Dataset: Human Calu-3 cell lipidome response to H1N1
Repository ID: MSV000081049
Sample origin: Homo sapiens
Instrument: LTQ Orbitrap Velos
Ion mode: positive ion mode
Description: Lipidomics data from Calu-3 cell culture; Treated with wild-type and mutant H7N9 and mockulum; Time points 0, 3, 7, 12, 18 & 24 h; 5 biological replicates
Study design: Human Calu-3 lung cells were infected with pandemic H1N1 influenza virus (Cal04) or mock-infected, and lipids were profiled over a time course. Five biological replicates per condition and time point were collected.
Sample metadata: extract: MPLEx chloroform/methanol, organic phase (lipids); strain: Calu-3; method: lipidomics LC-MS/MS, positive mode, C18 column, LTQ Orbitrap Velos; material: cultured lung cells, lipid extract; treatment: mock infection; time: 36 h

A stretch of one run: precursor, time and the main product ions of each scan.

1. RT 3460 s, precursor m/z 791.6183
    124.9998(2)
    184.0730(100)
    185.0766(33)
    186.0774(21)
    187.0808(3)
    262.2530(2)

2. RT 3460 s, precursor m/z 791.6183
    184.0954(90)
    185.0624(36)
    186.0762(35)
    262.2463(25)
    264.1063(5)
    443.3952(5)
    464.4286(5)
    491.4717(5)
    505.2186(5)
    610.9740(16)
    611.7179(100)
    613.7067(16)
    628.4680(11)
    629.8619(20)

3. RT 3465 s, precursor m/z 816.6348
    183.9960(100)
    185.0013(25)
    186.0539(11)
    369.1447(2)
    432.2821(3)
    631.6725(12)
    633.5440(2)
    693.4515(4)
    757.6532(29)
    798.7751(4)
    816.6277(19)

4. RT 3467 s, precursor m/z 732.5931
    183.9565(100)
    184.9409(10)
    464.3001(8)
    466.0740(3)
    478.3750(5)
    549.4825(5)
    587.7324(18)
    609.6310(31)
    612.7873(6)
    613.6715(12)
    634.4893(13)
    673.8113(3)

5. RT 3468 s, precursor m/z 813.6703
    184.0605(68)
    185.1221(11)
    428.2656(3)
    503.5562(3)
    606.7673(4)
    628.5266(5)
    630.4634(5)
    715.6200(4)
    726.5454(3)
    753.8063(28)
    754.6957(100)
    795.9060(4)
    797.3835(3)

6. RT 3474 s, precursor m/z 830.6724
    184.0005(100)
    309.1577(15)
    433.3349(11)
    464.3804(30)
    489.2505(16)
    490.4711(22)
    492.4842(25)
    493.6802(9)
    507.4952(8)
    534.2791(8)
    647.6047(14)
    771.6366(75)
    812.7419(6)
    814.2279(7)

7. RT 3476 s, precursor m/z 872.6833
    308.1456(22)
    309.2783(25)
    310.0736(73)
    353.3154(34)
    464.4264(65)
    465.2888(22)
    490.4375(68)
    492.6574(44)
    548.6422(35)
    605.7206(21)
    775.4838(24)
    809.8091(33)
    812.6553(22)
    813.6635(100)

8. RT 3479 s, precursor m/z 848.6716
    184.0181(100)
    665.5883(5)
    707.6543(4)
    750.8185(4)
    788.6238(3)
    789.6500(14)
    830.7489(2)
    831.7566(2)

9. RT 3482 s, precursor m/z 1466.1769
    718.6995(6)
    719.6677(9)
    720.6161(81)
    721.6840(4)
    734.6876(13)
    744.6223(2)
    745.6016(4)
    746.6509(100)
    747.6590(11)
    760.6609(16)
    903.5387(10)
    929.7722(7)
    1407.2786(6)

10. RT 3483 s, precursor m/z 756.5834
    146.9816(23)
    184.0728(100)
    363.2886(15)
    364.2922(30)
    365.2948(22)
    391.3197(6)
    392.3231(15)
    393.3277(11)
    551.5420(20)
    573.4639(4)
    573.5391(4)
    615.5695(5)
    697.5141(52)
    756.5877(21)

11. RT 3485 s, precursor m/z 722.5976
    124.9999(3)
    184.0731(100)
    185.0768(24)
    186.0775(10)

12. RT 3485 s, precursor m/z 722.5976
    184.0898(100)
    185.0567(24)
    186.1091(8)
    598.6997(5)
    617.7001(2)
    694.2318(2)
    704.0538(2)
    705.5620(4)
    722.6021(23)

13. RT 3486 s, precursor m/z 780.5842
    228.0159(4)
    417.3809(11)
    485.8887(31)
    575.5234(8)
    721.6816(100)
    748.5289(40)
    764.2386(11)
    775.2145(16)

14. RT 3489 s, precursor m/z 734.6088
    184.0445(100)
    185.0807(4)
    551.6697(4)
    552.6198(2)
    589.6046(5)
    609.5984(3)
    610.6575(3)
    611.6576(9)
    734.6190(15)

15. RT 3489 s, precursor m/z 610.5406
    149.0447(28)
    167.0546(5)
    221.0839(40)
    239.0947(20)
    281.0504(14)
    283.2625(29)
    285.0092(46)
    299.0614(24)
    344.9753(8)
    355.0696(100)
    356.0701(5)
    400.9833(15)
    415.0373(7)
    418.9967(8)

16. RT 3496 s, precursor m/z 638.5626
    262.2626(23)
    283.2748(64)
    311.3410(41)
    339.3163(61)
    398.3174(30)
    450.3368(28)
    512.3283(54)
    578.7709(74)
    580.2488(19)
    581.5685(53)
    582.4247(100)
    593.5951(26)
    620.8859(31)
    636.0402(25)

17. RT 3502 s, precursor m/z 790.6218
    184.0073(100)
    185.0208(28)
    186.0102(12)
    605.7161(4)

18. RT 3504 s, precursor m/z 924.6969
    490.3321(26)
    492.6791(52)
    592.4617(26)
    593.3976(38)
    613.9073(46)
    642.3554(25)
    727.7128(48)
    739.6821(56)
    741.2025(15)
    844.6228(14)
    864.6710(29)
    890.0189(23)
    906.5518(100)
    907.1569(67)

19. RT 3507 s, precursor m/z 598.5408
    223.2799(64)
    313.3683(27)
    347.3609(62)
    374.2508(89)
    461.5188(58)
    471.4821(15)
    529.1410(32)
    557.1456(100)
    570.4482(76)
    581.6028(41)
    582.3669(70)

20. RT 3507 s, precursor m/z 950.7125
    264.2419(21)
    561.4149(23)
    768.5464(44)
    827.6871(100)
    859.8656(23)
    864.5352(18)
    874.0249(18)
    890.5232(68)
    891.7844(55)
    892.8820(17)
    904.4427(18)
    932.1393(52)
    933.0269(67)
    941.9875(21)

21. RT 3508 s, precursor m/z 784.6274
    659.5867(8)
    660.8268(12)
    697.6874(24)
    725.4983(100)
    756.7792(5)
    782.5215(14)

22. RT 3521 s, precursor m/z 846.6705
    184.0586(12)
    464.4044(9)
    490.4531(7)
    492.4621(8)
    527.9292(9)
    567.3273(5)
    655.5378(5)
    666.7675(5)
    705.5553(9)
    723.4985(15)
    748.8867(9)
    786.5774(9)
    787.7078(100)
    822.5728(5)

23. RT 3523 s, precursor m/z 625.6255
    269.2196(20)
    297.2617(28)
    311.1971(15)
    326.2954(19)
    369.0935(26)
    491.5958(16)
    533.5543(27)
    566.7747(26)
    567.7437(100)
    582.1576(25)
    589.7110(47)
    590.8281(23)
    607.8290(96)
    608.8187(29)

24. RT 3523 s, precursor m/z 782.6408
    146.9817(8)
    184.0730(7)
    252.2684(20)
    264.2683(100)
    282.2789(8)
    356.3521(4)
    390.3080(3)
    391.3111(2)
    590.5872(4)
    599.4922(3)
    602.5867(13)
    604.6019(6)
    620.5972(4)
    723.5311(5)

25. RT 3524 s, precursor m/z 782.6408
    264.2375(3)
    393.3514(2)
    590.7475(4)
    602.6340(100)
    604.6713(10)
    620.6715(43)
    723.5503(16)
    764.7885(3)

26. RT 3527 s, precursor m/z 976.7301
    658.7624(14)
    778.7721(15)
    793.7400(15)
    794.7515(39)
    810.7902(15)
    853.6998(28)
    916.8224(50)
    917.8804(43)
    920.6698(75)
    936.7573(17)
    946.1185(17)
    950.1329(17)
    958.0466(100)
    958.9460(85)

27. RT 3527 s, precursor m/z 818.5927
    124.9998(3)
    146.9816(15)
    184.0730(100)
    185.0766(12)
    186.0774(10)
    371.2246(3)
    613.5560(4)
    635.5362(11)
    759.5289(19)

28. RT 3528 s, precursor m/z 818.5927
    184.0600(10)
    633.7627(18)
    635.5773(2)
    677.6991(5)
    695.6064(3)
    720.6663(3)
    759.6365(100)
    760.7664(2)
    775.6135(10)
    800.7643(6)

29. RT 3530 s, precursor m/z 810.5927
    617.6939(2)
    618.7060(4)
    627.6509(16)
    628.6431(12)
    629.6768(25)
    630.6676(86)
    631.7102(6)
    632.7726(12)
    646.8476(3)
    647.8558(10)
    648.6544(35)
    751.5658(100)

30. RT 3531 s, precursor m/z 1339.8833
    567.9216(38)
    706.5345(25)
    735.6815(19)
    811.5573(31)
    956.8391(35)
    972.9502(44)
    1055.8723(39)
    1119.1592(25)
    1177.8960(29)
    1215.8953(19)
    1222.6954(19)
    1266.3462(20)
    1322.1992(100)
    1337.4712(24)

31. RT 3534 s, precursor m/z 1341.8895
    383.9865(15)
    624.6686(13)
    810.7893(29)
    814.8197(14)
    837.6737(12)
    957.0996(15)
    1059.5184(12)
    1179.9213(30)
    1224.2402(13)
    1276.3853(49)
    1283.1315(15)
    1288.8291(12)
    1323.2450(27)
    1324.1226(100)

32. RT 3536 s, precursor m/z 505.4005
    124.9453(15)
    351.1892(26)
    359.2776(49)
    364.2127(39)
    393.3937(33)
    403.3715(69)
    435.0490(50)
    446.2973(100)
    447.5121(26)
    485.2427(47)
    488.5920(52)

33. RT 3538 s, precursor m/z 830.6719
    184.1242(100)
    385.2110(19)
    446.4307(59)
    450.4914(16)
    490.5157(14)
    491.4569(16)
    503.1374(17)
    549.4393(17)
    688.4272(35)
    771.6636(55)
    787.7074(20)
    799.3895(20)
    811.9557(21)
    812.8409(26)

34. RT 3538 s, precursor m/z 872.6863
    184.0207(11)
    464.4393(27)
    465.3490(5)
    490.4350(9)
    492.3162(6)
    563.8010(4)
    588.3900(5)
    687.6904(100)
    689.5663(7)
    749.6173(7)
    812.5164(8)
    813.6449(30)
    814.7806(4)
    855.2972(8)

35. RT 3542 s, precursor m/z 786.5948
    184.0093(100)
    186.0535(3)
    211.1003(5)
    360.3097(6)
    374.4144(7)
    462.2230(11)
    503.2851(19)
    505.1893(3)
    590.6598(4)
    606.7565(4)
    662.5913(21)
    698.6227(5)
    727.0188(7)
    727.6957(18)

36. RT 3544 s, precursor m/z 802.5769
    184.0435(17)
    307.0751(4)
    414.2842(12)
    440.3311(2)
    509.3929(3)
    639.7858(6)
    661.6500(12)
    679.7703(8)
    759.5592(100)
    784.6213(6)
    802.5677(13)

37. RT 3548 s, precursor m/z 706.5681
    184.0730(100)
    313.2733(11)
    314.2768(18)
    315.2797(9)

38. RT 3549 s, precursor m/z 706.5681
    184.1826(58)
    299.1797(22)
    387.3644(52)
    491.5347(40)
    561.6503(14)
    583.5609(34)
    593.7743(40)
    624.6450(19)
    632.4624(24)
    662.4534(74)
    688.0028(100)
    688.7262(46)
    697.5406(18)

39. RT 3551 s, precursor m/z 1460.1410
    339.2141(9)
    364.3195(30)
    367.4381(5)
    392.0894(15)
    589.6969(16)
    712.8605(6)
    716.8739(3)
    730.6284(100)
    731.9235(6)
    756.7700(7)
    768.8789(3)
    952.8273(16)
    980.8376(12)
    1443.4849(5)

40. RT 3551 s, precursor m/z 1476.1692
    364.3533(4)
    605.6791(100)
    631.6356(7)
    730.7267(48)
    744.7123(11)
    745.9045(19)
    746.7271(83)
    747.5552(7)
    757.1031(5)
    758.7036(9)
    772.6810(10)
    875.7043(5)
    969.0720(5)
    1476.1805(9)

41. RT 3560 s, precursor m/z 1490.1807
    619.5620(30)
    718.6953(31)
    719.6758(10)
    720.6479(30)
    730.6353(12)
    732.7679(15)
    744.6925(86)
    746.0338(15)
    746.7206(100)
    758.7730(31)
    759.7003(10)
    760.8243(36)
    770.7563(25)
    772.7820(42)

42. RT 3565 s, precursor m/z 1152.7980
    518.3247(10)
    546.0718(13)
    577.0135(16)
    674.6416(22)
    748.3202(10)
    772.6227(25)
    828.8051(11)
    870.6899(12)
    988.7811(10)
    1049.1143(10)
    1076.8564(10)
    1126.2246(18)
    1133.9456(11)
    1134.9636(100)

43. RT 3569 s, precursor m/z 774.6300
    184.0377(77)
    185.0848(20)
    185.9924(8)
    462.2484(3)
    633.8535(3)
    731.6473(4)
    756.7263(2)
    774.6216(100)

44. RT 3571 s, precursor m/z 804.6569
    184.0221(81)
    185.0581(8)
    185.9226(5)
    385.3529(40)
    420.3210(100)
    619.7800(7)
    663.6832(16)
    680.7843(7)
    681.6941(13)
    745.7554(15)
    746.6318(6)
    761.5605(87)
    786.6576(32)
    787.6439(5)

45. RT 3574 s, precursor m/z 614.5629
    264.1764(50)
    266.3189(43)
    315.3121(14)
    357.1953(16)
    358.2042(12)
    359.1523(9)
    378.3656(32)
    388.3511(16)
    389.3145(30)
    390.3621(29)
    415.2672(22)
    579.7911(17)
    596.6430(72)
    597.4907(100)

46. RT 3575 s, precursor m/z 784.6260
    184.0101(78)
    488.2901(8)
    501.5316(7)
    544.3715(6)
    558.4686(5)
    600.8611(4)
    601.8600(4)
    603.6922(5)
    604.7447(16)
    622.7151(5)
    643.7009(6)
    667.3912(6)
    725.6407(100)
    726.3929(5)

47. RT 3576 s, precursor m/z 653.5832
    213.2017(12)
    293.2214(18)
    297.2834(34)
    311.2506(61)
    315.2149(15)
    329.1857(14)
    339.3067(23)
    341.3250(12)
    371.3740(28)
    385.4762(22)
    387.3668(26)
    579.7289(14)
    635.5800(100)
    636.5410(21)

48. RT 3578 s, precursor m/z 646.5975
    264.2759(3)
    280.2254(9)
    286.3248(2)
    384.4597(10)
    390.4070(3)
    426.4892(5)
    554.7205(6)
    561.7183(3)
    562.6140(3)
    572.6990(6)
    616.7337(10)
    628.6299(100)
    629.5196(2)

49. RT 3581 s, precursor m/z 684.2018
    149.0448(31)
    167.0553(7)
    221.0843(38)
    225.0427(29)
    239.0948(18)
    281.0510(13)
    285.0095(22)
    299.0615(16)
    341.0177(59)
    355.0701(61)
    359.0283(100)
    400.9845(11)
    418.9949(7)
    429.0885(39)

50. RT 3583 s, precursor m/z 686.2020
    149.0447(57)
    221.0841(58)
    225.0426(44)
    239.0947(26)
    341.0171(58)
    342.0179(31)
    343.0154(55)
    355.0696(50)
    356.0704(30)
    357.0675(57)
    359.0281(86)
    360.0283(45)
    361.0257(100)
    431.0859(49)

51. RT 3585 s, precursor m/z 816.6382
    184.0280(100)
    184.9897(33)
    186.0468(10)
    631.7157(11)
    633.7209(3)
    757.7122(15)
    773.6580(3)
    798.6816(8)

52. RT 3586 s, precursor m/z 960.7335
    424.2651(7)
    504.4490(14)
    526.3518(9)
    618.6328(8)
    650.8784(7)
    694.4700(8)
    727.8223(7)
    796.8771(12)
    837.7274(13)
    903.5477(10)
    920.7316(9)
    941.9215(11)
    943.0044(100)
    943.8514(27)

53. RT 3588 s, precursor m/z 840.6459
    184.0144(100)
    473.8771(3)
    578.4788(7)
    641.4616(4)
    657.2009(3)
    687.3722(4)
    738.9573(3)
    780.5739(3)
    781.7067(7)
    784.6993(3)
    797.8629(4)
    812.7094(4)
    822.6765(5)
    840.6379(72)

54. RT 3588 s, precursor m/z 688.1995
    149.0447(49)
    221.0844(31)
    223.0802(28)
    225.0435(27)
    227.0397(25)
    342.0177(25)
    343.0154(57)
    357.0673(48)
    359.0319(32)
    360.0286(36)
    361.0262(100)
    362.0256(37)
    363.0233(41)
    431.0856(22)

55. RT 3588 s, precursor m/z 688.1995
    262.8456(27)
    405.4620(64)
    432.1694(47)
    434.3528(29)
    439.5210(37)
    669.7043(57)
    671.5180(100)

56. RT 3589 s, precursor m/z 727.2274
    364.3441(62)
    365.2765(13)
    366.2608(13)
    415.2744(16)
    467.4911(22)
    481.5564(13)
    537.5007(16)
    667.7434(19)
    668.6251(22)
    683.5576(100)
    684.5557(80)
    708.6470(18)
    709.5703(45)
    710.5184(16)

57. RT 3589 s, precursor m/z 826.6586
    184.0043(100)
    185.0478(24)
    186.0311(4)
    488.3069(3)
    641.6410(4)
    643.7204(3)
    766.5969(2)
    767.6593(30)
    783.7000(3)
    817.3043(3)

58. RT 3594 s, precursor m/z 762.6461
    184.1105(100)
    185.0424(11)
    186.0768(6)
    476.5147(3)
    481.0564(15)
    505.5385(4)
    616.5917(10)
    638.6421(25)
    728.0786(3)

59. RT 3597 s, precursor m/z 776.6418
    124.9997(2)
    146.9816(3)
    184.0730(100)
    185.0766(25)
    186.0773(13)
    652.5996(22)

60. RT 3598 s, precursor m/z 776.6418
    184.0184(76)
    185.0039(20)
    186.0364(10)
    591.7344(2)
    652.7036(100)
    733.6698(4)

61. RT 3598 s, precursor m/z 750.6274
    183.9768(100)
    185.0021(7)
    480.5090(3)
    511.5721(4)
    539.3597(2)
    565.6353(2)
    603.7780(3)
    626.6802(14)
    627.8404(4)
    707.7418(4)
    733.7201(2)
    750.6384(14)

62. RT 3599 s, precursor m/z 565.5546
    169.1618(47)
    183.1444(25)
    198.1159(15)
    221.1665(20)
    263.7325(26)
    281.2471(43)
    297.2798(31)
    309.2686(100)
    359.1574(17)
    436.0209(12)
    478.1491(15)
    502.3153(20)
    509.3692(18)
    554.1782(20)

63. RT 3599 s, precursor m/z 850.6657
    184.0445(100)
    185.0083(3)
    566.1696(4)
    654.7473(7)
    667.6453(41)
    716.5586(4)
    752.7625(8)
    781.6167(3)
    791.7123(93)
    805.9144(3)
    823.5756(4)
    832.5585(4)
    840.1129(5)
    848.4240(5)

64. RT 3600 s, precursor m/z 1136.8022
    385.2124(23)
    504.3489(21)
    630.7070(23)
    723.3367(28)
    773.8679(22)
    778.7521(19)
    817.1912(50)
    841.5458(23)
    921.4668(20)
    924.6322(19)
    974.5526(38)
    1030.1343(30)
    1118.9231(100)
    1119.9612(31)

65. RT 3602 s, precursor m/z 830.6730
    161.1001(4)
    184.1488(100)
    366.3850(12)
    621.7461(31)
    644.4718(3)
    689.8665(21)
    771.6522(71)
    772.7848(17)
    788.7112(15)

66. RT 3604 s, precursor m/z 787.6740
    184.1013(100)
    185.0876(6)
    518.6187(3)
    663.6302(6)
    728.6903(16)
    769.5577(7)

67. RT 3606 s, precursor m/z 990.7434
    388.1766(12)
    431.2907(6)
    588.6288(6)
    641.7629(9)
    667.0192(11)
    757.4290(7)
    772.7587(15)
    780.5105(7)
    796.7312(12)
    931.8248(32)
    932.5930(60)
    934.7737(24)
    972.9246(100)
    973.7401(22)

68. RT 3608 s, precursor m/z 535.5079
    121.0992(47)
    137.0923(79)
    153.1657(56)
    191.0606(33)
    199.2037(63)
    233.2858(47)
    263.2909(83)
    290.2799(21)
    381.4720(100)
    521.9617(59)
    525.1146(34)
    533.1444(60)

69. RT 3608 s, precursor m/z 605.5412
    135.0717(9)
    247.2244(21)
    248.2402(28)
    265.2114(100)
    266.2312(92)
    267.2580(40)
    321.3315(29)
    322.2893(38)
    323.2988(14)
    339.3646(8)
    340.3135(24)
    530.5187(27)
    531.5309(30)
    548.5137(11)

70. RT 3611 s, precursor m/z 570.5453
    222.0380(62)
    247.8832(66)
    305.3669(100)
    465.2408(81)
    473.4401(94)
    559.6411(69)

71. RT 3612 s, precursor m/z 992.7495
    329.0018(10)
    330.0379(14)
    389.1021(21)
    428.1932(13)
    650.1233(10)
    668.7871(19)
    694.1980(10)
    774.7098(24)
    809.7129(15)
    810.5985(12)
    932.8093(21)
    933.6888(100)
    934.6588(36)
    974.8578(90)

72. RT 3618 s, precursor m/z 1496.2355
    720.7369(5)
    721.6235(6)
    746.6330(12)
    747.6939(16)
    748.6581(100)
    749.6220(18)
    750.6879(4)
    760.7260(3)
    761.7084(3)
    762.7012(15)
    774.6648(3)
    775.6691(6)
    931.7164(9)
    1437.3473(4)

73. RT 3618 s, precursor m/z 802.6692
    183.9964(100)
    184.9736(16)
    186.0280(4)
    661.7386(7)
    759.6893(22)
    784.6868(3)

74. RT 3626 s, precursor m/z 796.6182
    264.3154(3)
    604.7089(5)
    613.6436(3)
    616.6664(100)
    618.6804(9)
    634.6888(39)
    737.6072(49)

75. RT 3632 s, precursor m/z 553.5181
    185.1758(4)
    357.3139(4)
    451.3347(6)
    495.2956(5)
    496.3421(19)
    497.3701(100)
    498.2375(13)
    535.5720(6)

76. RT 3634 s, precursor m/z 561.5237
    149.0386(56)
    177.1712(28)
    185.0916(28)
    191.2378(26)
    219.0653(45)
    233.1622(30)
    237.1864(41)
    279.1040(37)
    289.1971(41)
    295.0928(28)
    307.2800(100)
    313.2920(27)
    379.3907(57)
    543.5651(32)

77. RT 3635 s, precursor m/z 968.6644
    407.4330(18)
    433.2650(19)
    552.5887(19)
    626.7915(55)
    645.3026(30)
    706.5394(19)
    776.7728(22)
    811.1921(22)
    879.7897(48)
    894.7295(23)
    911.8760(21)
    923.8701(31)
    950.0848(57)
    950.7605(100)

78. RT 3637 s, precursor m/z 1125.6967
    499.6092(7)
    523.4882(5)
    578.6349(5)
    674.6828(5)
    760.4570(5)
    899.5760(33)
    900.7852(4)
    955.6167(100)
    980.6558(8)
    1011.7849(85)
    1013.3557(8)
    1067.8619(26)
    1107.6381(14)
    1108.9219(8)

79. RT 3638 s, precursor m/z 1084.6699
    704.3301(2)
    734.8066(2)
    910.7695(4)
    1011.6051(35)
    1025.3248(3)
    1065.0728(5)
    1067.0669(14)
    1067.7552(100)
    1070.0251(7)

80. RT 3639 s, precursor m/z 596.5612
    260.1945(65)
    439.4681(43)
    468.3781(22)
    553.4697(56)
    565.3820(54)
    578.7131(49)
    579.4809(74)
    591.2430(100)

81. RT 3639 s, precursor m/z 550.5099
    98.9781(3)
    107.0495(18)
    108.0530(6)
    133.8379(4)
    149.0594(7)
    150.0631(7)
    179.0464(4)
    184.0732(100)
    256.2062(4)
    466.4937(3)

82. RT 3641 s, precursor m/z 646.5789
    215.1887(3)
    264.2736(3)
    287.2280(4)
    369.1737(5)
    387.3359(5)
    389.4419(4)
    520.6348(3)
    600.7964(3)
    611.6541(17)
    618.7310(3)
    627.8107(4)
    628.5860(26)
    629.6005(100)
    630.4894(6)

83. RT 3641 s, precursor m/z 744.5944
    166.0799(10)
    184.1127(100)
    337.1763(21)
    448.3540(20)
    474.3506(39)
    480.5013(43)
    490.5578(20)
    491.4326(27)
    505.5254(37)
    684.9180(7)
    685.8153(28)
    726.1884(41)
    726.8423(9)
    741.3989(47)

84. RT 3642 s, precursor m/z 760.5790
    184.0697(100)
    221.0996(3)
    381.0338(4)
    472.7007(7)
    477.4429(4)
    501.4955(4)
    504.4774(4)
    522.6234(3)
    565.2946(4)
    593.6001(3)
    636.5983(2)
    717.0548(5)
    724.4113(8)
    737.5569(4)

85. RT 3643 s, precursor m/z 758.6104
    183.9861(100)
    341.0219(5)
    366.2489(10)
    460.2778(3)
    589.7261(8)
    605.1645(3)
    618.0006(12)
    634.6234(17)
    635.5910(9)
    651.2479(5)
    668.4000(8)
    700.1637(8)
    732.4430(4)
    740.7823(19)

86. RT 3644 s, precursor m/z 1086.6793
    448.1190(35)
    552.4983(26)
    639.5294(34)
    695.9121(36)
    762.3594(29)
    846.5431(25)
    848.8628(32)
    877.2439(33)
    1004.0336(27)
    1027.9340(35)
    1054.5941(29)
    1068.4664(61)
    1069.7015(100)
    1074.5856(59)

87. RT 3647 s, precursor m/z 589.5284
    138.9349(16)
    151.1055(16)
    266.2129(30)
    279.2853(75)
    307.3000(70)
    325.1353(34)
    402.4287(20)
    533.6099(43)
    547.4484(29)
    553.4584(43)
    560.0610(26)
    571.6249(100)
    572.4008(23)
    577.1896(36)

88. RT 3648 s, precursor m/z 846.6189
    104.1065(3)
    109.1008(2)
    124.9992(3)
    146.9816(52)
    184.0729(100)
    185.0760(3)
    281.9571(2)
    492.3794(5)
    641.5850(16)
    661.6151(3)
    663.5664(33)
    705.5814(3)
    748.5424(2)
    787.5601(51)

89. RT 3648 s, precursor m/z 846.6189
    341.0399(2)
    590.6805(3)
    663.6765(4)
    723.6803(4)
    748.7736(6)
    787.6152(100)
    788.3130(3)
    790.4194(10)
    816.0409(5)
    828.8834(5)
    837.3174(3)

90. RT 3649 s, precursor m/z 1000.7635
    658.8691(24)
    675.8160(24)
    676.8501(59)
    796.6833(32)
    838.8086(29)
    940.1466(33)
    940.9327(56)
    946.7178(22)
    957.5751(26)
    969.5242(29)
    970.7639(33)
    982.0353(100)
    982.8621(26)
    983.7672(41)

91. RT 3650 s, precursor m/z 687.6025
    179.0072(97)
    201.2402(38)
    234.1575(21)
    237.1708(40)
    303.3777(17)
    318.3656(18)
    349.4246(67)
    404.0134(46)
    413.7334(60)
    461.1908(27)
    492.3842(18)
    628.2827(18)
    644.3338(24)
    665.7589(100)
